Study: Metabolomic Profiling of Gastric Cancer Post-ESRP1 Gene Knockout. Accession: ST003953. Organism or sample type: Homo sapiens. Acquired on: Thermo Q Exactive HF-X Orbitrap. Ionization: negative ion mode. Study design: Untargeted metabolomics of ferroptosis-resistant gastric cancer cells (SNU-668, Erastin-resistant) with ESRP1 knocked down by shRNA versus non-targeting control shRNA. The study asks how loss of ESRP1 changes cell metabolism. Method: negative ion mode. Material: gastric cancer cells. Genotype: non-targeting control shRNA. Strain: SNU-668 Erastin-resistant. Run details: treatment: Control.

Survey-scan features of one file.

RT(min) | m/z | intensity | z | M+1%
3.12 | 120.9538 | 7.2e5 | - | -
3.12 | 90.9868 | 6.6e5 | - | -
3.12 | 175.9679 | 6.0e5 | - | -
3.12 | 91.0192 | 6.0e5 | - | -
3.13 | 92.9269 | 1.7e6 | - | -
3.13 | 102.9557 | 1.6e6 | - | -
3.13 | 130.9826 | 1.1e6 | - | -
3.13 | 145.0497 | 4.0e5 | - | -
3.13 | 114.9875 | 3.0e5 | - | -
3.13 | 151.9466 | 2.8e5 | - | -
3.13 | 383.0513 | 5.9e5 | - | -
3.13 | 182.9293 | 3.6e5 | 1 | 16
3.13 | 128.8911 | 7.2e5 | - | -
3.14 | 415.2305 | 1.6e6 | 1 | 23
3.14 | 272.9588 | 1.0e6 | - | -
3.14 | 264.9272 | 5.7e5 | - | -
3.14 | 218.9339 | 3.3e5 | - | -
3.14 | 138.9200 | 2.6e6 | - | -
3.14 | 217.8651 | 1.1e6 | - | -
3.14 | 149.9495 | 8.4e5 | - | -
3.14 | 157.9074 | 4.0e5 | - | -
3.15 | 110.9250 | 5.6e5 | - | -
3.15 | 278.1144 | 4.4e5 | - | -
3.15 | 262.9300 | 9.6e5 | - | -
3.15 | 254.8982 | 7.1e5 | 1 | 26
3.15 | 274.9561 | 3.0e5 | - | -
3.15 | 140.9171 | 2.1e6 | - | -
3.15 | 92.9269 | 1.6e6 | - | -
3.15 | 155.9102 | 5.3e5 | - | -
3.15 | 298.1405 | 3.0e5 | - | -
3.16 | 279.9200 | 3.3e5 | - | -
3.16 | 150.9460 | 2.7e6 | - | -
3.16 | 130.8882 | 7.6e5 | - | -
3.17 | 252.9011 | 7.6e5 | - | -
3.17 | 171.0113 | 7.2e5 | - | -
3.17 | 177.8440 | 5.2e5 | - | -
3.17 | 187.8729 | 6.6e5 | - | -
3.17 | 747.3533 | 4.7e5 | 1 | 37
3.18 | 221.0927 | 3.6e5 | - | -
3.18 | 132.8854 | 3.0e5 | - | -
3.18 | 257.8190 | 2.4e6 | - | -
3.18 | 92.9269 | 1.8e6 | - | -
3.18 | 165.9391 | 6.2e5 | 1 | 19
3.18 | 163.8965 | 4.8e5 | - | -
3.18 | 215.8680 | 1.6e6 | - | -
3.18 | 336.1198 | 6.9e5 | 1 | 18
3.18 | 142.9143 | 5.4e5 | - | -
3.18 | 392.1571 | 3.6e5 | - | -
3.19 | 255.8219 | 2.5e6 | - | -
3.19 | 96.9685 | 2.0e6 | - | -
3.19 | 102.9557 | 1.5e6 | - | -
3.20 | 163.8394 | 1.3e6 | - | -
3.20 | 178.9770 | 9.1e5 | - | -
3.20 | 335.1358 | 5.9e5 | 1 | 14
3.20 | 167.8333 | 2.7e5 | - | -
3.21 | 165.8365 | 1.2e6 | - | -
3.21 | 385.0498 | 2.8e5 | - | -
3.21 | 206.9721 | 2.8e5 | - | -
3.21 | 317.0625 | 2.6e6 | 1 | 22
3.21 | 307.0339 | 2.0e6 | 1 | 21
3.21 | 261.0410 | 1.6e6 | 1 | 12
3.21 | 465.1175 | 8.5e5 | 1 | 34
3.21 | 239.0590 | 6.7e5 | - | -
3.21 | 429.1537 | 3.4e5 | - | -
3.22 | 271.0699 | 1.7e6 | 1 | 16
3.22 | 116.0495 | 1.7e6 | - | -
3.22 | 297.0051 | 1.2e6 | 1 | 21
3.22 | 365.9206 | 4.5e5 | - | -
3.22 | 475.1463 | 4.1e5 | 1 | 39
3.22 | 142.0652 | 6.1e5 | - | -
3.22 | 363.9238 | 4.9e5 | - | -
3.22 | 249.0878 | 4.0e5 | - | -
3.23 | 80.9738 | 1.6e6 | - | -
3.23 | 92.9269 | 2.1e6 | - | -
3.23 | 90.9864 | 7.4e5 | - | -
3.23 | 89.0077 | 4.6e5 | - | -
3.24 | 470.0966 | 5.7e5 | - | -
3.24 | 259.0756 | 4.3e5 | - | -
3.24 | 200.0369 | 3.1e5 | - | -
3.24 | 92.9269 | 2.0e6 | - | -
3.24 | 460.0679 | 1.1e6 | 1 | 34
3.24 | 424.1038 | 3.4e5 | - | -
3.24 | 472.0938 | 3.1e5 | 1 | 37
3.24 | 369.0335 | 2.8e5 | - | -
3.24 | 227.1033 | 1.7e6 | 1 | 13
3.24 | 373.1723 | 3.3e5 | - | -
3.25 | 331.0602 | 7.7e5 | - | -
3.25 | 367.0367 | 7.5e5 | - | -
3.25 | 160.9346 | 6.6e5 | - | -
3.25 | 99.9247 | 3.4e5 | - | -
3.25 | 517.2256 | 2.9e5 | - | -
3.26 | 623.1311 | 3.2e5 | 1 | 57
3.26 | 124.8902 | 3.1e5 | - | -
3.26 | 497.1881 | 2.7e5 | - | -
3.26 | 244.0379 | 1.7e6 | - | -
3.26 | 151.0252 | 1.5e6 | 1 | 8
3.26 | 281.9938 | 6.1e5 | - | -
3.26 | 327.9903 | 4.9e5 | - | -
3.26 | 317.9613 | 4.6e5 | - | -
3.26 | 327.8987 | 4.5e5 | - | -
3.26 | 283.0101 | 4.1e5 | - | -
3.26 | 488.9662 | 3.9e5 | - | -
3.26 | 302.1352 | 3.6e5 | - | -
3.26 | 281.0356 | 3.0e5 | - | -
3.26 | 201.0266 | 2.8e5 | - | -
3.26 | 533.0338 | 2.7e5 | - | -
3.27 | 162.0552 | 3.4e6 | 1 | 11
3.27 | 236.0061 | 2.4e6 | - | -
3.27 | 419.0540 | 1.5e6 | 1 | 21
3.27 | 620.0780 | 1.4e6 | 1 | 40
3.27 | 136.8907 | 1.2e6 | - | -
3.27 | 199.0294 | 7.1e5 | - | -
3.27 | 469.0406 | 5.5e5 | 1 | 39
3.27 | 238.0030 | 5.4e5 | - | -
3.27 | 271.9651 | 4.5e5 | - | -
3.27 | 259.9853 | 3.6e5 | - | -
3.27 | 316.9315 | 3.1e5 | - | -
3.27 | 457.0149 | 3.8e6 | 1 | 32
3.27 | 465.0466 | 3.2e6 | 1 | 32
3.27 | 255.9911 | 3.1e6 | 1 | 13
3.27 | 111.0189 | 1.7e6 | - | -
3.27 | 226.0306 | 1.2e6 | 1 | 16
3.27 | 618.0809 | 1.0e6 | 1 | 47
3.27 | 142.0500 | 1.0e6 | - | -
3.27 | 253.0497 | 6.0e5 | - | -
3.27 | 324.8942 | 3.8e5 | - | -
3.27 | 319.9584 | 3.3e5 | - | -
3.27 | 132.9224 | 3.2e5 | - | -
3.27 | 363.8709 | 2.8e5 | - | -
3.28 | 148.0428 | 1.1e6 | - | -
3.28 | 159.8592 | 1.0e6 | - | -
3.28 | 397.0719 | 8.3e5 | 1 | 22
3.28 | 246.0350 | 6.6e5 | - | -
3.28 | 523.0050 | 5.2e5 | 1 | 27
3.28 | 318.9740 | 4.9e5 | - | -
3.28 | 328.1875 | 4.5e5 | - | -
3.28 | 330.8973 | 4.1e5 | - | -
3.28 | 489.9668 | 3.8e5 | - | -
3.28 | 491.9634 | 3.4e5 | - | -
3.28 | 486.9677 | 2.9e5 | - | -
3.28 | 234.0090 | 3.8e6 | 1 | 10
3.28 | 134.8937 | 3.5e6 | - | -
3.28 | 455.0180 | 3.4e6 | 1 | 33
3.28 | 146.9650 | 1.9e6 | - | -
3.28 | 328.9003 | 1.3e6 | - | -
3.28 | 90.0266 | 9.5e5 | - | -
3.28 | 122.8931 | 9.5e5 | - | -
3.28 | 279.0386 | 8.8e5 | - | -
3.28 | 199.0295 | 5.9e5 | - | -
3.28 | 248.0127 | 5.3e5 | - | -
3.28 | 280.9549 | 4.8e5 | - | -
3.28 | 135.8938 | 4.6e5 | - | -
3.28 | 461.0100 | 2.8e5 | - | -
3.28 | 323.9051 | 1.6e6 | 1 | 13
3.28 | 89.0382 | 4.0e5 | - | -
3.28 | 125.0154 | 2.9e5 | - | -
3.29 | 358.8739 | 2.5e6 | - | -
3.29 | 315.0125 | 3.5e5 | - | -
3.29 | 362.1385 | 3.2e5 | - | -
3.29 | 80.9737 | 1.8e6 | - | -
3.29 | 129.0547 | 1.1e6 | - | -
3.29 | 330.1666 | 5.6e5 | 1 | 21
3.29 | 322.8972 | 4.5e5 | - | -
3.29 | 320.9711 | 4.1e5 | - | -
3.30 | 301.9840 | 3.5e6 | 1 | 18
3.30 | 360.8709 | 3.2e6 | - | -
3.30 | 279.0984 | 2.8e6 | 1 | 16
3.30 | 92.9269 | 1.9e6 | - | -
3.30 | 362.8679 | 1.6e6 | - | -
3.30 | 119.9459 | 1.4e6 | - | -
3.30 | 326.9032 | 1.3e6 | - | -
3.30 | 305.9782 | 7.4e5 | - | -
3.30 | 329.0029 | 4.5e5 | - | -
3.30 | 359.1391 | 4.5e5 | - | -
3.30 | 364.8646 | 4.1e5 | - | -
3.30 | 293.9524 | 2.3e6 | - | -
3.30 | 181.0498 | 1.1e6 | 1 | 10
3.30 | 261.0878 | 9.0e5 | - | -
3.30 | 346.1615 | 7.2e5 | 1 | 21
3.30 | 316.1510 | 5.1e5 | - | -
3.30 | 359.8769 | 3.7e5 | - | -
3.30 | 168.8354 | 3.6e5 | - | -
3.30 | 301.0804 | 3.4e5 | - | -
3.30 | 198.0272 | 1.6e6 | - | -
3.30 | 278.1143 | 5.9e5 | - | -
3.31 | 333.0911 | 3.4e5 | - | -
3.31 | 172.8295 | 2.8e5 | - | -
3.31 | 112.9845 | 2.6e6 | - | -
3.31 | 134.0462 | 6.5e5 | - | -
3.31 | 371.9681 | 4.8e5 | - | -
3.31 | 89.0084 | 3.7e5 | - | -
3.32 | 334.0555 | 8.7e5 | - | -
3.32 | 361.8741 | 3.5e5 | - | -
3.32 | 379.9999 | 3.4e5 | - | -
3.32 | 409.0054 | 2.9e5 | - | -
3.32 | 332.0586 | 2.0e6 | - | -
3.32 | 80.9737 | 1.7e6 | - | -
3.33 | 291.9553 | 2.1e6 | 1 | 21
3.33 | 387.1880 | 5.7e5 | - | -
3.33 | 342.0871 | 3.9e5 | - | -
3.33 | 495.1725 | 3.2e5 | - | -
3.33 | 158.0814 | 9.7e5 | 1 | 10
3.33 | 197.9785 | 4.9e5 | - | -
3.33 | 393.1409 | 3.1e5 | - | -
3.33 | 92.9269 | 2.3e6 | - | -
3.33 | 89.0390 | 4.5e5 | - | -
3.34 | 102.9557 | 1.4e6 | - | -
3.35 | 295.9493 | 9.0e5 | - | -
3.35 | 369.9711 | 4.8e5 | - | -
3.36 | 263.1345 | 7.1e5 | 1 | 16
3.36 | 144.9225 | 4.9e5 | - | -
3.36 | 173.9254 | 2.9e5 | - | -
3.36 | 259.1120 | 2.7e5 | - | -
3.36 | 80.9738 | 1.8e6 | - | -
3.36 | 425.9930 | 3.0e5 | - | -
3.37 | 374.1564 | 6.4e5 | 1 | 22
3.37 | 291.0985 | 3.0e5 | - | -
3.38 | 261.1374 | 2.1e6 | 1 | 17
3.38 | 197.9820 | 3.2e5 | - | -
3.38 | 120.9538 | 6.5e5 | - | -
3.38 | 294.9540 | 3.9e5 | - | -
3.39 | 366.1301 | 4.4e5 | - | -
3.39 | 92.9269 | 2.4e6 | - | -
3.39 | 288.1563 | 4.0e5 | - | -
3.40 | 271.1662 | 1.0e6 | 1 | 17
3.40 | 130.9826 | 9.7e5 | - | -
3.40 | 225.8968 | 3.9e5 | - | -
3.40 | 294.0843 | 3.0e5 | - | -
3.40 | 110.9249 | 6.8e5 | - | -
3.40 | 96.9590 | 3.1e6 | - | -
3.40 | 108.9009 | 4.2e5 | - | -
3.40 | 203.0042 | 2.8e5 | - | -
3.41 | 316.1510 | 5.7e5 | 1 | 19
3.41 | 167.8332 | 4.4e5 | - | -
3.42 | 120.9538 | 8.3e5 | - | -
3.42 | 80.9738 | 2.0e6 | - | -
3.43 | 229.1554 | 4.5e5 | - | -
3.43 | 297.0660 | 4.3e5 | - | -
3.44 | 398.2038 | 3.6e5 | - | -
3.45 | 102.9557 | 1.7e6 | - | -
3.45 | 96.9685 | 1.6e6 | - | -
3.45 | 388.1721 | 7.9e5 | 1 | 21
3.45 | 207.9306 | 5.0e5 | - | -
3.45 | 235.9256 | 3.1e5 | - | -
3.45 | 267.0808 | 7.5e5 | - | -
3.45 | 213.8887 | 3.0e5 | - | -
3.46 | 96.9590 | 2.6e6 | - | -
3.47 | 80.9738 | 1.9e6 | - | -
3.47 | 92.9269 | 2.4e6 | - | -
3.47 | 892.9547 | 2.8e5 | - | -
3.48 | 407.9323 | 2.8e5 | - | -
3.48 | 410.1561 | 5.5e5 | 1 | 21
3.48 | 108.9009 | 4.6e5 | - | -
3.48 | 360.1773 | 4.2e5 | - | -
3.50 | 165.8365 | 1.4e6 | - | -
3.50 | 414.1988 | 3.4e5 | - | -
3.50 | 96.9685 | 1.6e6 | - | -
3.50 | 219.8450 | 4.1e5 | - | -
3.51 | 102.9557 | 1.9e6 | - | -
3.51 | 92.9271 | 2.3e6 | - | -
3.51 | 784.1492 | 1.0e6 | 1 | 35
3.51 | 350.1354 | 2.8e5 | - | -
3.52 | 259.1298 | 5.2e5 | - | -
3.53 | 129.0547 | 2.1e6 | 1 | 9
3.53 | 220.0645 | 1.5e6 | 1 | 10
3.53 | 213.0222 | 3.2e5 | - | -
3.54 | 96.9590 | 2.6e6 | - | -
3.54 | 197.9017 | 4.0e5 | - | -
3.54 | 284.1615 | 4.0e5 | - | -
3.55 | 112.9848 | 3.6e6 | - | -
3.55 | 102.9557 | 1.8e6 | - | -
3.55 | 91.0060 | 2.9e5 | - | -
3.56 | 342.1667 | 5.1e5 | - | -
3.56 | 313.0993 | 3.6e5 | - | -
3.57 | 96.9590 | 2.6e6 | - | -
3.57 | 277.1226 | 5.5e5 | - | -
3.57 | 108.9009 | 4.5e5 | - | -
3.57 | 92.9269 | 2.7e6 | - | -
3.57 | 80.9738 | 2.2e6 | - | -
3.58 | 102.9557 | 2.1e6 | - | -
3.59 | 80.9738 | 2.1e6 | - | -
3.60 | 638.3509 | 2.9e5 | - | -
3.61 | 92.9269 | 2.8e6 | - | -
3.62 | 174.9553 | 1.1e6 | - | -
3.63 | 92.9269 | 2.6e6 | - | -
3.63 | 80.9738 | 2.0e6 | - | -
3.63 | 96.9590 | 2.6e6 | - | -
3.63 | 618.2076 | 6.6e5 | 1 | 29
3.65 | 102.9557 | 2.0e6 | - | -
3.65 | 178.0502 | 3.6e5 | - | -
3.65 | 197.7570 | 3.0e5 | - | -
3.66 | 80.9738 | 2.2e6 | - | -
3.67 | 422.1564 | 2.8e5 | - | -
3.67 | 96.9590 | 2.4e6 | - | -
3.67 | 252.0875 | 1.2e6 | 1 | 12
3.67 | 401.2036 | 3.3e5 | - | -
3.67 | 293.1142 | 3.0e5 | - | -
3.67 | 219.8621 | 2.7e5 | - | -
3.68 | 108.9009 | 5.9e5 | - | -
3.68 | 390.2160 | 2.9e5 | - | -
3.69 | 111.0189 | 1.5e6 | 1 | 7
3.69 | 356.1823 | 4.6e5 | - | -
3.69 | 96.9590 | 2.3e6 | - | -
3.69 | 80.9738 | 2.3e6 | - | -
3.70 | 92.9269 | 2.9e6 | - | -
3.71 | 96.9685 | 1.5e6 | - | -
3.71 | 110.9250 | 1.3e6 | - | -
3.71 | 128.8911 | 2.2e6 | - | -
3.71 | 102.9557 | 2.2e6 | - | -
3.71 | 159.9811 | 2.9e5 | - | -
3.73 | 190.9278 | 3.8e5 | - | -
3.74 | 164.9264 | 8.4e5 | - | -
3.74 | 96.9590 | 2.4e6 | - | -
3.74 | 110.9250 | 1.4e6 | - | -
3.75 | 130.9826 | 1.5e6 | - | -
3.76 | 810.8209 | 5.0e5 | 2 | 89
3.76 | 742.8232 | 4.1e5 | 2 | 62
3.77 | 92.9269 | 3.1e6 | - | -
3.77 | 108.9009 | 5.5e5 | - | -
3.77 | 197.8594 | 3.5e5 | - | -
3.77 | 89.0389 | 3.3e5 | - | -
3.78 | 745.3363 | 5.5e5 | 1 | 41
3.78 | 120.9538 | 1.3e6 | - | -
3.79 | 96.9590 | 2.5e6 | - | -
3.79 | 120.9538 | 1.3e6 | - | -
3.79 | 197.7561 | 3.2e5 | - | -
3.79 | 195.7596 | 2.7e5 | - | -
3.80 | 128.8911 | 2.4e6 | - | -
3.80 | 318.1091 | 1.2e6 | 1 | 16
3.81 | 102.9557 | 2.1e6 | - | -
3.81 | 80.9737 | 2.7e6 | - | -
3.81 | 89.0386 | 3.4e5 | - | -
3.81 | 164.8386 | 3.3e5 | - | -
3.81 | 389.1461 | 2.8e5 | - | -
3.82 | 110.9249 | 1.5e6 | - | -
3.82 | 197.8582 | 3.1e5 | - | -
3.83 | 128.8911 | 2.5e6 | - | -
3.83 | 388.2004 | 4.1e5 | - | -
3.83 | 96.9590 | 2.3e6 | - | -
3.83 | 82.9708 | 1.1e6 | - | -
3.85 | 90.0266 | 8.1e5 | - | -
3.85 | 80.9737 | 2.4e6 | - | -
3.86 | 96.9590 | 2.3e6 | - | -
3.86 | 484.2404 | 5.6e5 | 1 | 24
3.86 | 96.9685 | 1.4e6 | - | -
3.87 | 188.0921 | 1.1e6 | 1 | 12
3.87 | 92.9269 | 2.8e6 | - | -
3.87 | 215.8680 | 1.9e6 | - | -
3.88 | 92.9269 | 3.3e6 | - | -
3.88 | 128.8911 | 2.9e6 | - | -
3.88 | 197.7558 | 3.3e5 | - | -
3.88 | 195.7594 | 2.8e5 | - | -
3.89 | 131.0703 | 5.9e5 | - | -
3.89 | 89.0076 | 3.2e5 | - | -
3.89 | 614.7594 | 3.8e5 | 1 | 21
3.89 | 530.2456 | 8.0e5 | 1 | 29
3.89 | 344.1823 | 3.3e5 | - | -
3.90 | 678.7887 | 3.3e5 | 2 | 62
3.92 | 128.8911 | 2.7e6 | - | -
3.92 | 94.9242 | 1.8e6 | - | -
3.93 | 309.1042 | 2.9e5 | - | -
3.93 | 331.0861 | 2.7e5 | - | -
3.93 | 358.1980 | 6.8e5 | 1 | 25
3.93 | 80.9738 | 2.7e6 | - | -
3.93 | 89.0390 | 3.3e5 | - | -
3.94 | 197.8595 | 3.0e5 | - | -
3.95 | 92.9269 | 3.3e6 | - | -
3.95 | 110.9249 | 1.6e6 | - | -
3.95 | 108.9009 | 6.9e5 | - | -
3.95 | 159.0654 | 9.0e5 | - | -
3.95 | 164.8385 | 3.7e5 | - | -
3.96 | 96.9590 | 2.2e6 | - | -
3.96 | 659.2517 | 5.5e5 | 1 | 31
3.96 | 89.0077 | 3.2e5 | - | -
3.97 | 743.4047 | 1.0e6 | 1 | 36
3.97 | 243.1710 | 3.0e5 | - | -
3.98 | 295.1062 | 3.2e5 | - | -
3.98 | 128.8911 | 2.9e6 | - | -
3.98 | 74.0236 | 5.9e5 | - | -
3.98 | 344.1822 | 2.9e5 | - | -
3.98 | 228.0428 | 7.3e5 | - | -
3.98 | 285.9891 | 6.1e5 | 1 | 17
3.99 | 229.1189 | 7.1e5 | - | -
3.99 | 306.0467 | 5.0e5 | 1 | 25
3.99 | 296.0178 | 6.9e5 | - | -
3.99 | 250.0249 | 5.0e5 | - | -
3.99 | 260.0539 | 2.8e5 | - | -
4.00 | 92.9269 | 3.6e6 | - | -
4.00 | 111.0189 | 1.5e6 | - | -
4.00 | 298.0149 | 2.8e5 | - | -
4.00 | 80.9737 | 2.7e6 | - | -
4.00 | 82.9708 | 1.2e6 | - | -
4.01 | 217.8650 | 1.3e6 | - | -
4.02 | 121.0284 | 5.7e5 | - | -
4.02 | 130.9826 | 1.5e6 | - | -
4.03 | 197.8580 | 3.4e5 | - | -
4.03 | 89.0387 | 3.2e5 | - | -
4.04 | 241.1190 | 8.7e5 | 1 | 11
4.05 | 110.9249 | 1.8e6 | - | -
4.05 | 197.7571 | 3.6e5 | - | -
